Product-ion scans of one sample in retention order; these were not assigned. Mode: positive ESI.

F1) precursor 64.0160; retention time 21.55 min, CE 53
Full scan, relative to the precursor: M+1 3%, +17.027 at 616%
64.0185 / 1000

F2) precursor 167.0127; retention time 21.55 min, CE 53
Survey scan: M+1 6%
121.0838 / 934, 105.8755 / 594, 103.6294 / 509, 84.9597 / 1000, 77.4938 / 558, 57.6469 / 557, 56.7081 / 542

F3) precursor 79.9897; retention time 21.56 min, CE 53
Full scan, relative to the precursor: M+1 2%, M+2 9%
55.6695 / 1000, 55.1262 / 974, 52.8329 / 1000

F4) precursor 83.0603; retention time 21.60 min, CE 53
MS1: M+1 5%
83.0606 / 1000, 66.6949 / 117

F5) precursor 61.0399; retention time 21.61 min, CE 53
61.0845 / 804, 61.0399 / 1000, 61.0287 / 302

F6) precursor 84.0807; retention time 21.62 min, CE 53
84.0808 / 1000, 56.0498 / 306

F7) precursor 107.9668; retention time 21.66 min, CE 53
92.0014 / 455, 87.8943 / 437, 82.0890 / 439, 72.0809 / 508, 62.9997 / 1000

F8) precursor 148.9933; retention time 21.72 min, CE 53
128.9985 / 930, 110.5457 / 824, 92.0029 / 1000, 89.7883 / 967, 89.2110 / 874, 69.3376 / 818, 67.2684 / 913

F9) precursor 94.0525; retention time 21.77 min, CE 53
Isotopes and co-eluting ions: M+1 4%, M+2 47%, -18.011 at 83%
89.7935 / 913, 74.4974 / 870, 52.0186 / 1000

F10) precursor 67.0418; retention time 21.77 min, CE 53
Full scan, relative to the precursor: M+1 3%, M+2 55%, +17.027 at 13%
61.4916 / 898, 51.3003 / 1000

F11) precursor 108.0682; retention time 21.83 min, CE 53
88.7058 / 422, 88.5236 / 396, 86.7008 / 512, 62.9998 / 1000, 61.3342 / 406, 55.6751 / 360, 53.5736 / 354, 53.2714 / 419, 52.7801 / 323, 51.1116 / 377

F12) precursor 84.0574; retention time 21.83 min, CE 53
84.0555 / 821, 60.0869 / 427, 56.0498 / 1000

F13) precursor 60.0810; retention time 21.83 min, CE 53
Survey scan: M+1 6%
60.0811 / 1000, 60.0559 / 19, 60.0447 / 57

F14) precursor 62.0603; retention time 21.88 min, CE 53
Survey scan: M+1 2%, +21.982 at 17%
62.0604 / 1000, 59.7673 / 125, 53.6454 / 95, 50.8950 / 103

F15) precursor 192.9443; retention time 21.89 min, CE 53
185.8311 / 753, 151.9037 / 750, 112.0639 / 780, 100.8883 / 853, 92.0042 / 1000, 67.0920 / 725

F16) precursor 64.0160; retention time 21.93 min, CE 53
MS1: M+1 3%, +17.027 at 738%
64.0184 / 1000, 51.0864 / 515

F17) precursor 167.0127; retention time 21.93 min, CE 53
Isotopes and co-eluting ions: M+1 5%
121.0850 / 721, 84.9599 / 1000, 79.9154 / 591, 78.0723 / 566, 54.0426 / 506

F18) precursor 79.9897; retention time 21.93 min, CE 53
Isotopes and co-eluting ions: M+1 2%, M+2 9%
65.7321 / 872, 64.7336 / 927, 64.1152 / 1000, 61.8279 / 825, 60.2704 / 956, 52.0186 / 987, 51.7172 / 780

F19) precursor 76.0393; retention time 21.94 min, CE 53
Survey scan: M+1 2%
58.0655 / 1000

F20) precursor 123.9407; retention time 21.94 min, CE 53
118.0193 / 324, 81.0529 / 581, 77.0914 / 1000

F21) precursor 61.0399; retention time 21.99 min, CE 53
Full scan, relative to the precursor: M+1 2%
61.0399 / 1000, 56.4327 / 79, 51.6210 / 90

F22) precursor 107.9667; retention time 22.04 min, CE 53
62.9999 / 1000, 62.0241 / 421, 55.9524 / 403, 52.9007 / 371

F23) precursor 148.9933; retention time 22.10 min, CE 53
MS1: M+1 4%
142.4539 / 471, 107.9667 / 1000, 86.8884 / 404, 71.5065 / 508, 52.7843 / 443

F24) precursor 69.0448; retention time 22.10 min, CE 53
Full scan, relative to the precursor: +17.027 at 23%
69.0449 / 1000

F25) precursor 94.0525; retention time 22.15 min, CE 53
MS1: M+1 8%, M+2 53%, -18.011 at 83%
82.0091 / 894, 66.9956 / 742, 52.0185 / 1000

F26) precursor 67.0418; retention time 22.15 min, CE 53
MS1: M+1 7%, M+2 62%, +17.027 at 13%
67.0373 / 131, 67.0293 / 1000, 66.0340 / 731

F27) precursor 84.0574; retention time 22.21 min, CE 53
84.0560 / 1000, 57.9614 / 546, 56.0498 / 916, 51.9335 / 503

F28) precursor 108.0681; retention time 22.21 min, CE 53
83.1030 / 518, 62.9999 / 1000

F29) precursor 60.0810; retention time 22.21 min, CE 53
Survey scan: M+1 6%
60.0811 / 1000, 60.0559 / 13, 60.0447 / 58

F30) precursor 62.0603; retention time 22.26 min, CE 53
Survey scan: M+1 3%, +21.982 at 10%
62.0603 / 1000, 54.5952 / 100, 53.6133 / 112, 52.0401 / 95

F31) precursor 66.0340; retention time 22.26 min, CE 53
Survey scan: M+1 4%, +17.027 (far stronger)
66.0340 / 1000, 63.7347 / 37

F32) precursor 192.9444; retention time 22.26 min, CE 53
152.0642 / 831, 112.2531 / 718, 92.0035 / 1000, 55.4658 / 675

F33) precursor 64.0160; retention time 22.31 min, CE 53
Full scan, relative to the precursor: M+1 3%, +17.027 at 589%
64.0184 / 1000, 59.3695 / 576, 57.5684 / 697

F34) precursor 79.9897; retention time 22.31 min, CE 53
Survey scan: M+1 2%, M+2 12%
54.8279 / 980, 53.0219 / 1000

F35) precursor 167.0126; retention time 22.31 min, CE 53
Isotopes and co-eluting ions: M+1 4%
159.3444 / 506, 151.0531 / 485, 148.5473 / 450, 125.2239 / 499, 121.0846 / 1000, 85.4617 / 455, 76.1279 / 469, 63.8343 / 420, 55.4394 / 459

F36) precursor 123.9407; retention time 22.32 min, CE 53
96.0443 / 485, 92.0015 / 709, 77.0913 / 1000

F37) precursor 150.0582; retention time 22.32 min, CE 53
133.0319 / 400, 104.0529 / 625, 94.9800 / 327, 92.0045 / 516, 61.0111 / 1000, 58.8877 / 302, 56.0500 / 905

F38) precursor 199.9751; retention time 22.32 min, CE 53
118.0243 / 576, 94.9374 / 661, 92.0023 / 1000, 91.0282 / 576

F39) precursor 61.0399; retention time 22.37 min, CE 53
61.0400 / 1000, 50.0932 / 79

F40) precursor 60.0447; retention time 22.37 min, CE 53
60.0811 / 1000, 60.0560 / 13, 60.0447 / 54

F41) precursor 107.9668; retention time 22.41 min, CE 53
92.0035 / 708, 71.0257 / 498, 62.9998 / 1000

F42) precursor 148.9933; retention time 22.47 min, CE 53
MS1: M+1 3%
127.5194 / 949, 125.1291 / 852, 107.9665 / 1000

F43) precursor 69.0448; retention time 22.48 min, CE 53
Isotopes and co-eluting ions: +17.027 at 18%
69.0449 / 1000, 59.6937 / 15

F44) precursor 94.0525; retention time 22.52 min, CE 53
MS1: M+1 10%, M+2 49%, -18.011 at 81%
86.8108 / 549, 71.6792 / 545, 58.4712 / 406, 58.2100 / 402, 57.9030 / 426, 55.6420 / 399, 52.0185 / 1000

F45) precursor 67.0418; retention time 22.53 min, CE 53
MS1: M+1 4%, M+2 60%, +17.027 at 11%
67.0417 / 1000, 60.1240 / 457, 56.7721 / 562, 56.7690 / 684

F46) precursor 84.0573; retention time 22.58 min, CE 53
56.0497 / 1000

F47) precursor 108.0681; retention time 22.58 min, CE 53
89.8986 / 369, 71.0564 / 357, 62.9999 / 1000

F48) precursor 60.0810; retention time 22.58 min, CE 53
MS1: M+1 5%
60.0811 / 1000, 60.0560 / 18, 60.0447 / 56

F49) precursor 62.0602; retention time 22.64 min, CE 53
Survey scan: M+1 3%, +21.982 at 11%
62.0603 / 1000, 60.2324 / 126, 59.8374 / 126, 59.1260 / 123

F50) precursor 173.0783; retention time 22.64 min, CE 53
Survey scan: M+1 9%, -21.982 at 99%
173.0792 / 150, 161.9176 / 49, 132.1026 / 198, 86.0964 / 1000, 56.0330 / 35

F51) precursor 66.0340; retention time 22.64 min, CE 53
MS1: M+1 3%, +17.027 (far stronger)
66.0340 / 1000, 63.3969 / 33, 58.3916 / 29, 55.0252 / 44, 54.0660 / 36, 53.5296 / 30, 53.0026 / 37

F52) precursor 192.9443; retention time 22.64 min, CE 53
114.8494 / 565, 113.4603 / 529, 96.0201 / 634, 92.0038 / 1000, 85.7046 / 586, 81.3347 / 642, 67.6019 / 595, 54.6906 / 495

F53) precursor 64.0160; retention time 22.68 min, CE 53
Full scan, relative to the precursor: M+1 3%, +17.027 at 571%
64.0183 / 1000, 62.1503 / 480, 61.6264 / 486, 61.3323 / 477, 60.6926 / 495, 59.9347 / 521, 58.6684 / 496, 57.7904 / 592, 57.4814 / 493, 56.3776 / 512, 56.2475 / 562, 55.9350 / 467, 55.1910 / 639, 54.8654 / 550, 53.9761 / 520, 53.9733 / 440, 53.5674 / 579, 52.5693 / 482, 51.6899 / 539, 51.4723 / 505, 51.0240 / 440

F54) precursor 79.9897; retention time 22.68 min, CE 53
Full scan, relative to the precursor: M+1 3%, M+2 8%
76.2524 / 1000

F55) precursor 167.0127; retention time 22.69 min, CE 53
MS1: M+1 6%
126.0175 / 909, 104.0572 / 1000, 92.0024 / 948, 53.9230 / 719

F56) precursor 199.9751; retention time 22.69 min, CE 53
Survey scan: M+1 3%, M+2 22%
131.6566 / 1000, 93.4967 / 936, 75.0441 / 845, 71.1208 / 895, 69.2033 / 826, 67.4477 / 805, 63.7828 / 792, 61.8417 / 737, 59.7191 / 818, 57.9050 / 793, 57.3046 / 996, 57.3020 / 902, 51.4766 / 864, 50.2529 / 722

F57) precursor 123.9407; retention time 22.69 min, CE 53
96.0447 / 370, 81.0526 / 488, 77.0913 / 1000

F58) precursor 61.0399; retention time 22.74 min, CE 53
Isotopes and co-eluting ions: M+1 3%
61.0844 / 963, 61.0399 / 1000, 61.0287 / 361

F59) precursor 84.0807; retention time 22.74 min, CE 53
84.0809 / 1000, 56.0498 / 335

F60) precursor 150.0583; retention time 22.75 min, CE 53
133.0318 / 625, 120.0800 / 469, 104.0529 / 563, 92.0038 / 467, 61.0109 / 765, 56.0497 / 1000

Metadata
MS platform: Thermo Q Exactive Orbitrap
Preparation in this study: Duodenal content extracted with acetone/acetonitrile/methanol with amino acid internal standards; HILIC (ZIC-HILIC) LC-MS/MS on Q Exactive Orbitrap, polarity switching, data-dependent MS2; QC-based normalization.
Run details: run type: pooled QC; treatment group: Quality Control; chromatography: HILIC; Merck SeQuant ZIC-HILIC (150 x 2.1 mm, 5 µm); sample source: Quality Control
Dataset: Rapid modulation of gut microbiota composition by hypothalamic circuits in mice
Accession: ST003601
